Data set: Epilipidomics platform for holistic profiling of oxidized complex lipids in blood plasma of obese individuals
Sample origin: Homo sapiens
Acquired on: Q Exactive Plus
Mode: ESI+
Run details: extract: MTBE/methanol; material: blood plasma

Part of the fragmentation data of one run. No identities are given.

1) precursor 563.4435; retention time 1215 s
57.0707: 73; 83.0858: 56; 103.9605: 56; 188.9742: 51; 209.1165: 100; 219.2378: 51

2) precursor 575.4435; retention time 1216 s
57.0706: 54; 81.0706: 100; 95.0861: 63; 245.1685: 60

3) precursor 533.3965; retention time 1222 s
55.0188: 84; 57.0707: 71; 67.0998: 51; 263.1637: 100; 281.2519: 43; 402.9992: 47; 525.1361: 41

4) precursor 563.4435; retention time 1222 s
57.0707: 100; 69.0707: 48; 83.0858: 40; 95.0860: 39; 124.8536: 39; 137.1313: 35; 209.1177: 76; 263.7192: 35; 269.2421: 39; 275.9419: 34; 337.0939: 37; 352.7951: 38; 375.0823: 38

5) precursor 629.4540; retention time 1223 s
85.9381: 83; 341.2226: 86; 349.8456: 86; 453.7909: 92; 580.7129: 100; 616.1108: 94

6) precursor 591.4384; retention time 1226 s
53.9854: 81; 81.0709: 83; 83.0865: 79; 89.0603: 100; 137.0885: 71; 299.0808: 89

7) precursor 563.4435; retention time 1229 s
57.0708: 70; 81.0704: 58; 95.0863: 69; 209.1173: 100

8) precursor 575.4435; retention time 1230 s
57.0709: 55; 67.0548: 64; 81.0707: 100; 83.0859: 78; 95.0861: 75; 107.8455: 45; 126.0862: 45; 137.1694: 43; 385.4412: 51; 391.9836: 52; 508.5482: 52

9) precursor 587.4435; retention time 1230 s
58.6491: 5; 64.5724: 5; 65.2926: 5; 71.3158: 100; 78.7727: 5; 84.7892: 6; 85.3247: 6; 97.7077: 19; 127.1746: 7; 147.1164: 6; 162.2579: 6; 210.3474: 5; 219.0988: 15; 279.3649: 5; 410.5151: 5; 468.6489: 6

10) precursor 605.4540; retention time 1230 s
57.0709: 57; 67.0549: 70; 69.0707: 100; 80.9705: 33; 81.0705: 91; 82.0738: 40; 83.0860: 40; 95.0859: 44; 97.1018: 46; 97.1087: 33

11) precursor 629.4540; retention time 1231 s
52.4904: 6; 58.4955: 5; 59.5538: 5; 60.4819: 5; 64.6380: 5; 71.2705: 100; 97.7031: 11; 97.7094: 13; 109.4272: 5; 310.6055: 6; 463.1779: 6

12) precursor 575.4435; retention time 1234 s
57.0708: 71; 70.8945: 74; 95.0857: 100; 107.0861: 86; 143.8393: 71; 247.2122: 66; 301.7487: 88; 305.8267: 74; 385.1908: 77; 489.5958: 75; 554.7238: 68

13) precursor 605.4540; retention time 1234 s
69.0707: 100; 81.0704: 59; 95.0862: 52; 109.1014: 46; 149.0935: 37; 175.8761: 48; 260.9536: 47; 394.4700: 41

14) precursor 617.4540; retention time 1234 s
59.9330: 76; 64.0840: 87; 82.0306: 97; 90.9199: 90; 176.9594: 83; 197.9334: 100; 237.7326: 95; 433.7518: 98; 489.9675: 100; 528.4631: 96

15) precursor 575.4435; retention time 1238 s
53.9781: 59; 57.0707: 78; 67.0550: 86; 69.0707: 100; 71.0867: 54; 81.0704: 80; 83.0863: 73; 95.0860: 80; 143.0384: 49; 148.0211: 53; 278.3268: 47

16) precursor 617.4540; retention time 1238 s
69.0707: 73; 73.0293: 73; 81.0704: 67; 83.0863: 76; 95.0859: 100; 117.9011: 52; 379.7639: 62; 447.2073: 72; 463.8075: 58

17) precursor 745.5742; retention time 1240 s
60.0816: 5; 86.0970: 27; 124.9999: 15; 184.0732: 100; 185.0765: 6

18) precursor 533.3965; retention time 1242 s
55.0187: 67; 55.9474: 31; 57.0708: 63; 73.0294: 44; 263.1642: 100; 323.3767: 34; 384.1473: 37

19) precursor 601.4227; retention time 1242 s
51.6726: 5; 53.8629: 7; 57.0707: 10; 66.3609: 5; 71.2970: 100; 89.0602: 6; 97.7038: 11; 97.7098: 12; 128.4632: 6; 143.4231: 6; 184.4374: 5; 230.4759: 5

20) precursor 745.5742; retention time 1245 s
60.0816: 4; 81.0704: 3; 86.0970: 26; 95.0859: 2; 124.9999: 17; 184.0732: 100; 185.0768: 9; 227.7879: 2; 377.2280: 2

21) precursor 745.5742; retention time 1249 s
55.0549: 3; 60.0816: 5; 67.0549: 4; 75.0829: 2; 81.0705: 3; 86.0971: 28; 93.0701: 2; 103.8545: 3; 104.1070: 2; 125.0002: 15; 184.0732: 100; 185.0764: 9; 227.7846: 3; 377.2277: 6

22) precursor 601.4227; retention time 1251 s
73.9737: 75; 89.0604: 100; 191.9255: 75; 192.1495: 84; 204.8750: 94; 400.7943: 87; 534.8347: 79

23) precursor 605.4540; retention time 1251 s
57.0708: 100; 69.0709: 98; 97.0289: 75; 113.0978: 77; 126.9780: 75; 229.2500: 82; 232.2372: 88; 400.0498: 94

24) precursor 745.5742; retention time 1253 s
69.0706: 8; 86.0973: 23; 124.9999: 18; 184.0732: 100; 185.0761: 9; 189.8893: 4; 227.1981: 6; 227.7968: 8; 282.0350: 5; 376.2142: 7; 377.2272: 11; 434.8525: 5; 473.3049: 5; 624.8763: 6

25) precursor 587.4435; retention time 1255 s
53.0650: 91; 63.0316: 100; 67.0348: 91; 106.9695: 96; 112.1194: 93

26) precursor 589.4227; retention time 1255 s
68.8975: 27; 193.0131: 100; 221.1150: 30; 319.1518: 68; 366.2353: 33; 397.7123: 30

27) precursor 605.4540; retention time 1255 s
57.0707: 100; 109.1017: 70; 207.1608: 70; 431.2153: 66; 528.8081: 64

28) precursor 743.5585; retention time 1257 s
57.0707: 6; 67.0550: 6; 80.8911: 4; 81.0703: 4; 83.0860: 4; 95.0859: 9; 109.1013: 5; 227.7976: 12; 357.2046: 14; 375.2134: 100; 743.5552: 19

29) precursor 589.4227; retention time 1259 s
193.0130: 100; 221.1161: 51; 229.9727: 33; 250.8561: 33; 316.7100: 36; 319.1534: 93; 367.7249: 33; 381.1660: 33; 508.6620: 38

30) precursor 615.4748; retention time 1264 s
52.9288: 37; 53.0698: 38; 57.0708: 100; 85.1016: 47; 89.0602: 71; 113.8785: 43; 182.9323: 48; 248.0209: 42

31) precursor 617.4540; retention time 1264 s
67.0550: 100; 69.0706: 90; 81.0706: 75; 82.0084: 44; 95.0858: 84; 109.1015: 60; 407.0902: 46; 451.1829: 46; 544.5953: 45

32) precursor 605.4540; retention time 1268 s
57.0706: 79; 73.0289: 41; 83.0857: 50; 197.1794: 34; 225.9824: 36; 237.1107: 62; 248.1226: 44; 261.1807: 39; 265.1801: 40; 282.2686: 36; 374.8455: 46; 517.4600: 100; 574.2016: 38

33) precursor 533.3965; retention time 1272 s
55.0188: 16; 57.0708: 100; 63.9784: 15; 73.0294: 15; 163.1118: 15; 164.1157: 22; 179.1067: 30; 263.1627: 24; 272.1554: 15; 286.0383: 16; 304.8428: 13; 310.1174: 15; 433.1538: 16; 456.5052: 14

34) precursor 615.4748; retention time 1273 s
57.0707: 87; 71.0864: 100; 85.1017: 66; 89.0607: 34; 95.0859: 64; 105.0009: 61; 301.3439: 33; 343.1927: 40; 372.0460: 47; 602.1686: 39

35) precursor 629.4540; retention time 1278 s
61.9253: 70; 71.0862: 77; 81.9001: 64; 215.1878: 75; 459.4236: 74; 622.6528: 100

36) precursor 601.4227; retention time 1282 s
55.0550: 51; 57.0707: 40; 67.0550: 80; 69.0707: 56; 81.0705: 100; 83.0857: 30; 93.0700: 45; 95.0860: 88; 105.0701: 37; 109.1014: 46; 121.1014: 38; 163.0518: 32; 197.8275: 27; 497.4783: 27

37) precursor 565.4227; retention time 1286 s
57.0707: 2; 61.0768: 2; 281.2946: 16; 282.2788: 100; 299.3054: 5; 309.3260: 15; 310.3100: 99; 327.3366: 4

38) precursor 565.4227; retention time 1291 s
57.0708: 2; 61.0769: 2; 281.2948: 15; 282.2789: 100; 299.3056: 4; 309.3260: 15; 310.3102: 95; 327.3365: 3

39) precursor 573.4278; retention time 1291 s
57.0704: 100; 81.0704: 95; 95.0856: 93; 177.9794: 69; 276.6914: 81; 329.9849: 80; 518.8392: 85; 536.0889: 92

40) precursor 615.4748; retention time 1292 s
57.0706: 69; 61.0484: 51; 65.0267: 63; 89.0603: 100; 95.0862: 91; 99.0944: 63; 183.0759: 56; 535.1874: 63; 552.6727: 63; 582.2073: 80

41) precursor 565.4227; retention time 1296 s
57.0707: 3; 61.0768: 2; 281.2946: 15; 282.2788: 100; 299.3056: 4; 309.3261: 15; 310.3101: 95; 327.3372: 4

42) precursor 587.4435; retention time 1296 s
379.9287: 87; 418.8606: 87; 518.2503: 100; 522.2744: 87

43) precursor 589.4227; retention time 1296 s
57.0707: 59; 59.0615: 38; 63.0494: 45; 67.0550: 62; 69.0707: 63; 95.0860: 100; 121.1016: 74; 311.1251: 46; 336.0645: 48; 486.4485: 47; 575.3547: 46

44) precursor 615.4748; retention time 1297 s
57.0709: 12; 62.0738: 8; 69.0708: 9; 84.9119: 41; 89.0603: 18; 247.1314: 14; 335.1523: 100; 353.1642: 23; 504.7434: 9

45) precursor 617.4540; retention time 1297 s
80.9611: 6; 86.0970: 100; 86.9090: 18; 87.1002: 9; 93.0907: 7; 95.0864: 7; 203.2026: 6; 204.9703: 6; 222.0117: 5; 479.2321: 6

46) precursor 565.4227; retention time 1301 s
57.0709: 3; 71.0861: 2; 81.0701: 3; 89.0603: 2; 281.2943: 15; 282.2788: 100; 289.9848: 2; 299.3019: 5; 309.3264: 15; 310.3100: 91; 327.3353: 4; 348.8045: 2; 451.2267: 3

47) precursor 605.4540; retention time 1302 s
57.0709: 35; 74.0971: 100; 95.0864: 18; 366.3101: 16; 414.9650: 17; 423.1268: 19; 464.0470: 18; 502.8848: 17; 512.1129: 16; 575.0229: 17

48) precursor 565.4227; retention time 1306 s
57.0707: 12; 71.0863: 8; 136.0997: 5; 137.9096: 5; 216.9044: 5; 261.9639: 6; 281.2932: 11; 282.2790: 100; 295.8698: 7; 299.3043: 6; 309.3266: 17; 310.3099: 88; 327.3341: 6; 478.7375: 5

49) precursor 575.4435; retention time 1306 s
57.0708: 56; 81.0703: 100; 139.0844: 56; 212.8134: 48; 483.0985: 55

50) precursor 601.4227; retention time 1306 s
83.0860: 53; 89.0603: 100; 108.9249: 50; 196.0250: 60; 221.9875: 52

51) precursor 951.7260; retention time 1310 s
180.0504: 61; 227.2007: 100; 249.1661: 57; 256.0639: 57; 283.7729: 64; 532.1553: 62; 588.6811: 59

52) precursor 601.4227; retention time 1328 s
89.0601: 100; 95.0861: 67; 109.1021: 58; 118.1016: 61; 125.9827: 58; 153.2013: 64; 560.0162: 64

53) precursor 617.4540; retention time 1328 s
86.0972: 100; 95.0866: 62; 164.9187: 48; 210.0132: 52; 298.9658: 62

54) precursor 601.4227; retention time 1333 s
80.9484: 50; 84.8713: 65; 89.0602: 87; 95.0860: 100; 387.8957: 72; 450.4933: 64

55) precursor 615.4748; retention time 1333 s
57.0707: 48; 67.9992: 36; 71.0862: 39; 84.9119: 82; 89.0601: 100; 287.1320: 57; 407.2443: 44; 453.4912: 56

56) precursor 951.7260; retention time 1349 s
69.0709: 61; 86.0970: 98; 93.0705: 69; 95.0858: 87; 109.1015: 100; 140.0897: 57; 171.9050: 53; 224.7413: 63; 254.9673: 62; 349.1967: 66; 439.2798: 69; 490.9777: 61; 524.3718: 76; 562.3380: 70; 921.6870: 78

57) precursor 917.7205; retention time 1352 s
68.0042: 46; 69.0709: 43; 86.0970: 100; 146.9817: 99; 318.7481: 50; 666.6088: 93

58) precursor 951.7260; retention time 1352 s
66.9964: 37; 81.0704: 100; 82.9459: 34; 83.0869: 36; 86.0969: 43; 93.0705: 46; 95.0860: 74; 102.0618: 33; 109.1013: 52; 170.9258: 32; 227.1995: 33; 235.8837: 34; 298.7769: 39; 396.4236: 46; 669.4626: 60; 767.4441: 38; 777.4508: 41; 821.3308: 41; 896.6753: 37; 900.8644: 44; 951.7131: 69

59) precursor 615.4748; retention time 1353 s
57.0708: 58; 89.0600: 100; 95.0859: 70; 229.9586: 43; 518.9946: 42

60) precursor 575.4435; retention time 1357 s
95.0857: 100; 158.1961: 58; 253.2161: 61; 569.0156: 78
